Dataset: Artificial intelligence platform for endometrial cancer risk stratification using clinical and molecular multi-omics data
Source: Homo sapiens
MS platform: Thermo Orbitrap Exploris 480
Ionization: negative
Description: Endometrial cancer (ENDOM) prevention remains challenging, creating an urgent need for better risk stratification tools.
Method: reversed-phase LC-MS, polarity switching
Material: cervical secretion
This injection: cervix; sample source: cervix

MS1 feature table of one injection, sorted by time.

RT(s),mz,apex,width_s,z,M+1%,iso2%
603,626.547,2.2e6,7,1,37,10
603,112.986,1.9e6,11,-,-,-
603,820.558,1.3e6,12,-,-,-
603,911.565,1.2e6,11,1,56,21
603,100.939,5.4e5,7,-,-,-
603,94.177,4.1e5,11,-,-,-
603,235.101,2.9e5,9,-,-,-
603,470.331,2.6e5,5,-,-,-
603,102.932,3.0e6,7,-,-,-
603,891.551,7.4e5,6,-,-,-
603,100.929,7.0e5,7,-,-,-
603,945.570,3.6e5,11,1,40,-
603,850.469,3.3e5,4,-,-,-
603,830.590,3.3e5,7,-,-,-
603,567.462,2.9e5,7,-,-,-
603,599.528,2.6e5,6,-,-,-
604,100.936,1.5e6,6,-,-,-
604,445.369,1.3e6,3,1,30,-
604,776.521,7.1e5,15,-,-,-
604,786.506,6.9e5,4,1,63,-
604,593.478,5.4e5,10,-,-,-
604,483.362,3.6e5,4,-,-,-
605,150.890,5.5e5,3,-,-,-
605,411.348,4.0e5,13,-,-,-
605,83.395,3.2e5,5,-,-,-
605,892.551,3.5e5,8,-,-,-
605,813.543,3.3e5,7,1,68,-
606,491.320,8.3e5,5,1,37,-
606,784.512,5.7e5,19,-,-,-
606,79.957,4.0e5,5,-,-,-
607,98.395,1.8e6,3,-,-,-
607,100.926,8.1e5,19,-,-,-
607,405.278,5.1e5,5,-,-,-
607,115.915,3.3e5,7,-,-,-
607,747.495,1.1e6,13,1,56,13
607,92.838,3.6e5,5,-,-,-
607,893.541,3.1e5,5,-,-,-
608,92.726,6.9e5,13,-,-,-
608,777.526,3.4e5,11,-,-,-
608,785.516,2.6e5,5,-,-,-
